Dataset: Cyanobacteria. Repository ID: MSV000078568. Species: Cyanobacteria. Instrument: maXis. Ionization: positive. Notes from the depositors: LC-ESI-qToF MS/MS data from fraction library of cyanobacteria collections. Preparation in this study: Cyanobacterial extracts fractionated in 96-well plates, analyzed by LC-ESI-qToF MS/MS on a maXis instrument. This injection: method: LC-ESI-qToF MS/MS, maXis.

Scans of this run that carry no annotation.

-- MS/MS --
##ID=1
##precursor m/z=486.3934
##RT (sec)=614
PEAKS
173.0561 ... 66.6
213.0780 ... 63.1
214.9616 ... 80.7
216.9181 ... 82.4
232.9735 ... 61.4
265.1648 ... 86.0
325.2882 ... 84.2
352.8917 ... 68.4
372.9220 ... 63.1
418.3739 ... 64.9
419.2495 ... 100.0
425.1378 ... 68.4
449.7890 ... 91.2
460.8253 ... 71.9
483.2773 ... 86.0
483.3549 ... 64.9
483.7979 ... 66.6
484.1911 ... 70.2

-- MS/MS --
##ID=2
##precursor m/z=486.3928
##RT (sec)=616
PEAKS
155.1485 ... 50.0
165.8777 ... 40.4
178.1138 ... 45.7
188.9863 ... 43.6
254.1343 ... 48.9
259.2100 ... 40.4
262.1031 ... 100.0
266.1379 ... 53.2
345.1549 ... 48.9
351.2002 ... 42.5
352.8842 ... 40.4
359.8719 ... 41.5
374.2361 ... 55.3
401.1812 ... 41.5
425.3061 ... 40.4
471.3168 ... 44.7
481.2712 ... 51.1
483.2490 ... 45.7

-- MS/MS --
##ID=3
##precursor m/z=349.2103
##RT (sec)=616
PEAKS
122.8307 ... 76.7
132.9862 ... 100.0
160.1307 ... 71.7
193.0100 ... 68.4
203.1567 ... 78.3
261.1295 ... 63.3
287.1630 ... 70.0
303.2283 ... 66.6
308.2740 ... 60.0
346.1983 ... 58.3
347.1580 ... 63.3
347.2350 ... 65.0
347.2766 ... 70.0

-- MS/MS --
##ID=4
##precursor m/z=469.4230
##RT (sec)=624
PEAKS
116.0521 ... 45.0
129.9878 ... 46.2
135.0945 ... 63.8
172.1134 ... 46.2
249.9168 ... 60.0
265.9624 ... 100.0
311.1776 ... 50.0
332.8985 ... 46.2
351.2675 ... 55.0
353.0788 ... 55.0
385.1730 ... 51.2
422.4300 ... 48.8
426.2877 ... 43.7
427.2800 ... 67.5
433.2434 ... 50.0
466.3100 ... 56.2
466.8219 ... 46.2
467.2516 ... 58.7

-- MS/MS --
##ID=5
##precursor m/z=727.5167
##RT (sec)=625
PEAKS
158.9669 ... 42.4
185.8885 ... 43.4
226.9510 ... 100.0
243.9532 ... 40.4
255.9937 ... 46.5
265.9615 ... 43.4
304.1613 ... 42.4
305.1722 ... 43.4
310.9252 ... 47.5
362.9327 ... 40.4
364.8992 ... 49.5
397.2211 ... 51.5
418.2439 ... 45.4
471.3342 ... 45.4
525.8147 ... 49.5
693.4106 ... 49.5
702.4640 ... 43.4
725.3857 ... 47.5

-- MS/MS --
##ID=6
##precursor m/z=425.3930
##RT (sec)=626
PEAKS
124.9327 ... 92.6
155.0692 ... 85.2
184.8859 ... 68.5
259.2100 ... 100.0
291.2274 ... 68.5
303.2768 ... 90.7
311.2336 ... 75.9
329.1761 ... 96.3
343.1870 ... 75.9
357.1400 ... 85.2
385.2404 ... 61.1
386.1890 ... 83.4
405.3774 ... 66.7
422.3889 ... 77.8
423.1941 ... 96.3
423.2605 ... 75.9

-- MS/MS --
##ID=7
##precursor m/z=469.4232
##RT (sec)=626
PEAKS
116.0536 ... 100.0
129.9885 ... 54.4
149.0595 ... 54.4
198.0438 ... 45.5
226.9478 ... 76.2
232.9735 ... 40.6
257.0741 ... 40.6
265.9611 ... 42.6
275.1111 ... 50.5
287.0786 ... 50.5
336.9250 ... 40.6
351.2449 ... 50.5
361.2738 ... 44.5
427.2840 ... 67.3
429.2303 ... 49.5
466.3098 ... 53.4
466.5332 ... 46.5
467.3378 ... 94.0

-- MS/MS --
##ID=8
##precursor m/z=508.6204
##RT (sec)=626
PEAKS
158.9593 ... 45.9
172.1280 ... 46.9
226.9530 ... 45.9
260.8080 ... 44.9
306.8973 ... 100.0
371.1678 ... 44.9
421.2307 ... 46.9
422.2212 ... 47.9
441.2989 ... 86.7
442.2994 ... 46.9
471.1000 ... 43.9
476.3113 ... 49.0
481.2624 ... 58.2
493.4625 ... 44.9
505.2426 ... 51.0
505.3470 ... 51.0
505.8064 ... 47.9
507.0603 ... 50.0

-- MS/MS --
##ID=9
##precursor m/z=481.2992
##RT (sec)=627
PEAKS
199.0954 ... 53.8
226.9510 ... 62.8
235.1687 ... 57.7
248.1266 ... 47.4
315.1569 ... 55.1
317.0605 ... 61.5
411.2243 ... 61.5
414.2646 ... 52.6
414.4429 ... 46.2
416.3817 ... 48.7
441.2906 ... 100.0
442.3000 ... 35.9
443.3044 ... 78.2
479.2294 ... 46.2
479.2824 ... 97.4
479.3210 ... 46.2
479.3782 ... 44.9

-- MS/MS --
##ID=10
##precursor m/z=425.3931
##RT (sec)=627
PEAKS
107.9634 ... 44.6
215.1104 ... 44.6
226.9170 ... 42.4
226.9506 ... 100.0
228.2740 ... 55.4
247.2057 ... 46.7
273.2558 ... 45.7
338.9603 ... 50.0
339.1692 ... 52.2
358.1241 ... 42.4
371.1600 ... 50.0
385.1688 ... 82.6
385.2335 ... 51.1
392.2350 ... 44.6
406.3836 ... 56.5
415.2482 ... 44.6
422.2361 ... 85.9
423.2308 ... 78.3

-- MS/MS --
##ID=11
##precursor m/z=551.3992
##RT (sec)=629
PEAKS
127.1087 ... 49.5
188.0982 ... 54.8
199.0907 ... 73.7
268.9536 ... 44.2
282.3173 ... 59.0
298.3412 ... 46.3
336.7621 ... 60.0
345.9036 ... 44.2
375.1698 ... 47.4
405.9186 ... 46.3
425.6797 ... 44.2
464.2493 ... 49.5
481.2545 ... 67.4
481.2887 ... 68.4
482.2657 ... 100.0
503.2560 ... 54.8
537.9954 ... 46.3
549.2660 ... 57.9

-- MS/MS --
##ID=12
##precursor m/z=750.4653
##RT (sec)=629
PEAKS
223.1704 ... 7.5
226.9524 ... 15.3
242.9285 ... 7.7
293.2312 ... 8.7
326.9594 ... 7.8
329.2448 ... 9.7
362.9250 ... 8.7
480.3636 ... 8.8
595.2056 ... 8.8
620.8243 ... 7.7
693.3550 ... 13.8
709.3811 ... 100.0
710.3823 ... 45.2
711.3796 ... 34.4
712.3795 ... 12.4
713.3879 ... 10.2
746.8444 ... 10.9
748.8666 ... 8.0

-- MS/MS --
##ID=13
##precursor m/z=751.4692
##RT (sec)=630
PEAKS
197.9794 ... 15.9
226.9512 ... 36.3
237.1136 ... 13.1
247.2120 ... 12.2
347.0836 ... 11.7
362.9302 ... 15.9
427.2781 ... 12.6
566.9045 ... 12.4
656.3045 ... 14.0
693.3320 ... 14.0
694.3447 ... 24.1
709.3780 ... 100.0
710.3831 ... 77.2
711.3735 ... 77.9
712.3798 ... 30.3
713.3945 ... 12.2
747.8550 ... 13.6
748.8397 ... 15.9

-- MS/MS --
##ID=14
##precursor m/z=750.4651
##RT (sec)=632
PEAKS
226.9512 ... 13.5
227.9523 ... 8.8
252.8667 ... 8.1
253.0693 ... 7.7
317.1808 ... 7.5
335.2479 ... 10.5
357.2112 ... 8.8
387.1710 ... 8.8
434.2749 ... 8.1
647.9292 ... 11.6
681.3157 ... 7.7
693.3537 ... 8.4
709.3782 ... 100.0
710.3845 ... 67.5
711.3835 ... 59.5
712.3816 ... 33.9
713.4451 ... 12.3
748.5073 ... 7.7

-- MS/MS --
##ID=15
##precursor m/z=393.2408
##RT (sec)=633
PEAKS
103.0416 ... 56.9
107.9656 ... 69.2
167.0307 ... 63.1
175.9480 ... 61.5
226.9561 ... 63.1
233.2380 ... 100.0
255.9364 ... 80.0
259.1269 ... 58.5
271.2399 ... 70.8
319.2153 ... 53.9
345.8024 ... 67.7
390.1053 ... 56.9
390.7391 ... 64.6
391.1645 ... 69.2
391.2822 ... 53.9
391.3530 ... 76.9

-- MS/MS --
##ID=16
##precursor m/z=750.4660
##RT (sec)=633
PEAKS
158.9629 ... 13.3
185.8940 ... 7.3
226.9473 ... 17.1
242.9410 ... 8.4
243.9377 ... 7.6
409.1569 ... 8.1
473.1636 ... 8.2
542.9276 ... 8.1
579.3539 ... 7.9
693.3424 ... 12.3
694.3516 ... 12.8
695.3441 ... 15.0
708.7759 ... 7.7
709.3780 ... 100.0
710.3804 ... 68.9
711.3755 ... 46.6
712.3809 ... 28.4
713.3807 ... 14.5

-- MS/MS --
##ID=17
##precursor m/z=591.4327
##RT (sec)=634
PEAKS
161.0184 ... 40.8
172.0979 ... 37.3
173.0768 ... 100.0
177.1140 ... 33.8
194.1314 ... 35.9
200.0937 ... 33.1
211.0553 ... 30.3
213.0739 ... 59.9
309.3233 ... 31.7
361.1530 ... 36.6
378.1981 ... 32.4
458.9485 ... 32.4
481.2714 ... 29.6
509.2589 ... 34.5
525.2860 ... 44.4
589.4427 ... 41.6
589.4954 ... 32.4
589.9062 ... 29.6

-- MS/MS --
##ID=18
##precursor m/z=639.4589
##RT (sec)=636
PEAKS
144.0508 ... 34.4
162.9394 ... 29.2
226.9490 ... 86.8
275.0580 ... 39.8
283.2633 ... 100.0
301.0141 ... 38.4
311.2887 ... 29.8
312.2979 ... 32.5
329.2408 ... 30.5
362.9365 ... 29.2
409.1924 ... 31.8
432.9279 ... 34.4
474.1849 ... 31.8
505.1615 ... 30.5
549.2046 ... 30.5
569.3145 ... 37.8
624.3739 ... 37.1
636.3403 ... 30.5

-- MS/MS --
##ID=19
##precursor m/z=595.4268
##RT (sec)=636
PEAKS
129.9853 ... 45.8
169.0813 ... 45.8
173.0768 ... 100.0
201.0459 ... 53.2
226.9529 ... 77.7
252.8715 ... 53.2
253.8992 ... 52.1
325.0294 ... 54.3
467.5219 ... 47.9
492.8830 ... 54.3
509.2714 ... 53.2
525.2922 ... 87.2
527.2888 ... 80.8
529.3701 ... 48.9
551.4548 ... 53.2
560.2898 ... 46.8
587.8912 ... 46.8
593.4048 ... 95.7

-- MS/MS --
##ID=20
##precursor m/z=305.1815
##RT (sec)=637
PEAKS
116.1055 ... 28.5
150.9801 ... 31.5
201.1645 ... 38.5
238.9065 ... 30.8
290.1821 ... 29.2
303.1149 ... 38.5
303.1426 ... 100.0

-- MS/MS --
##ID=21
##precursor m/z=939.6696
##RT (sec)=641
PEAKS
219.1651 ... 63.9
226.9499 ... 95.2
243.9436 ... 57.9
272.1975 ... 65.1
287.1358 ... 59.0
301.1835 ... 78.3
430.9196 ... 97.6
469.9177 ... 88.0
471.2387 ... 100.0
521.5910 ... 65.1
523.5952 ... 65.1
527.2966 ... 59.0
559.2402 ... 56.6
634.8707 ... 82.0
661.4099 ... 83.1
662.4028 ... 66.3
665.8470 ... 59.0
937.4306 ... 59.0

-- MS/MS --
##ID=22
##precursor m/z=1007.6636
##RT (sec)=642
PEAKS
79.9692 ... 7.1
226.9512 ... 12.7
230.9276 ... 5.3
268.9633 ... 5.7
270.8956 ... 5.7
362.9207 ... 6.0
366.1201 ... 5.7
468.8010 ... 6.5
585.4141 ... 5.5
591.3874 ... 5.9
673.8769 ... 5.6
736.8472 ... 7.1
770.8342 ... 5.5
842.3154 ... 6.9
924.0153 ... 5.5
939.5964 ... 100.0
940.5989 ... 64.9
941.5956 ... 31.5

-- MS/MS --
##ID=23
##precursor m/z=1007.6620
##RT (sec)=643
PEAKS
226.9456 ... 7.2
228.9571 ... 8.8
252.8732 ... 6.5
265.9659 ... 6.5
401.9411 ... 6.7
441.2997 ... 12.4
443.9541 ... 7.3
483.5615 ... 6.1
499.3107 ... 6.2
570.8729 ... 6.5
784.6172 ... 6.9
785.7548 ... 6.1
894.7365 ... 7.4
939.5944 ... 100.0
940.5981 ... 72.5
941.6006 ... 24.1
942.6186 ... 8.5
945.4487 ... 6.5

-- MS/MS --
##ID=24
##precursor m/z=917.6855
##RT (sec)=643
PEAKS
226.9500 ... 50.9
242.9279 ... 21.5
306.8918 ... 28.0
333.0981 ... 22.9
415.1720 ... 100.0
416.1792 ... 28.0
453.9559 ... 21.5
471.2374 ... 80.7
472.2418 ... 27.3
527.3018 ... 72.4
564.2354 ... 25.8
583.3562 ... 25.5
694.3651 ... 24.0
731.4500 ... 29.1
732.4135 ... 26.2
749.4224 ... 90.2
750.4330 ... 27.3
751.4332 ... 22.2

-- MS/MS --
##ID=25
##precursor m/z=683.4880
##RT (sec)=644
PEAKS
136.1187 ... 88.0
181.0447 ... 96.0
226.9509 ... 84.0
242.9254 ... 88.0
261.1296 ... 90.0
274.1383 ... 78.0
297.2765 ... 80.0
349.1855 ... 100.0
351.8719 ... 86.0
362.9250 ... 80.0
411.2809 ... 80.0
495.2059 ... 90.0
504.2457 ... 84.0
579.7657 ... 94.0
618.1397 ... 80.0
619.4020 ... 84.0
650.8965 ... 88.0
679.4698 ... 78.0

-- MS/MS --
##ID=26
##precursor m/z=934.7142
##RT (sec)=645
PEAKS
200.9582 ... 20.4
226.9495 ... 100.0
265.9615 ... 18.9
283.2677 ... 15.6
362.9276 ... 16.3
416.1625 ... 17.8
422.8758 ... 15.9
441.3159 ... 20.7
442.3021 ... 15.6
471.2339 ... 24.4
472.2375 ... 17.4
498.9080 ... 23.7
750.4290 ... 18.9
770.8372 ... 16.3
770.9255 ... 16.3
798.7672 ... 22.2
864.7612 ... 19.3
932.5610 ... 16.7

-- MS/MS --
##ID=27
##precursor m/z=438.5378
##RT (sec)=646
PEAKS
145.0152 ... 58.2
149.0192 ... 64.5
158.9643 ... 51.9
179.1031 ... 100.0
199.1236 ... 53.2
214.2445 ... 55.7
226.9470 ... 76.0
232.9766 ... 64.5
300.9904 ... 58.2
301.2079 ... 59.5
315.1561 ... 88.6
321.8589 ... 65.8
357.1325 ... 56.9
371.1598 ... 79.8
411.1880 ... 54.4
422.8676 ... 60.7
436.2220 ... 65.8
436.2973 ... 56.9

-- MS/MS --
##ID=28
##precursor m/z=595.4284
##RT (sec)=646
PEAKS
107.9635 ... 62.5
172.0653 ... 77.7
173.0692 ... 62.5
184.8929 ... 98.5
226.9513 ... 66.6
239.2021 ... 58.3
251.2051 ... 68.1
282.3173 ... 65.3
335.2190 ... 58.3
336.2563 ... 58.3
492.5568 ... 72.2
512.3080 ... 76.4
525.2916 ... 100.0
529.8196 ... 63.9
541.3380 ... 70.8
591.4633 ... 63.9
592.3971 ... 59.7
593.3378 ... 94.4

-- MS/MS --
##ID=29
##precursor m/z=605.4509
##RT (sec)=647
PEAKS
139.1232 ... 56.2
151.0779 ... 74.1
199.1655 ... 41.1
209.1252 ... 47.3
225.0707 ... 76.8
243.1764 ... 41.1
284.3038 ... 39.3
306.8950 ... 39.3
314.1329 ... 40.2
321.1306 ... 72.3
362.9284 ... 45.5
401.9374 ... 58.0
469.3698 ... 50.0
469.9238 ... 66.9
472.9185 ... 47.3
493.2860 ... 100.0
515.2531 ... 45.5
545.3785 ... 41.1

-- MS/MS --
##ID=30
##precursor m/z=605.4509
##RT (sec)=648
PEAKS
173.0820 ... 59.4
179.0687 ... 100.0
182.1922 ... 28.8
184.8829 ... 30.0
198.9772 ... 28.8
207.1383 ... 31.2
225.0735 ... 33.0
282.3435 ... 30.0
284.2997 ... 31.2
301.1141 ... 34.1
321.1482 ... 28.8
377.1956 ... 29.4
430.9117 ... 45.9
493.2773 ... 59.4
572.4945 ... 27.7
573.3281 ... 31.2
577.4478 ... 41.2
603.3629 ... 32.4
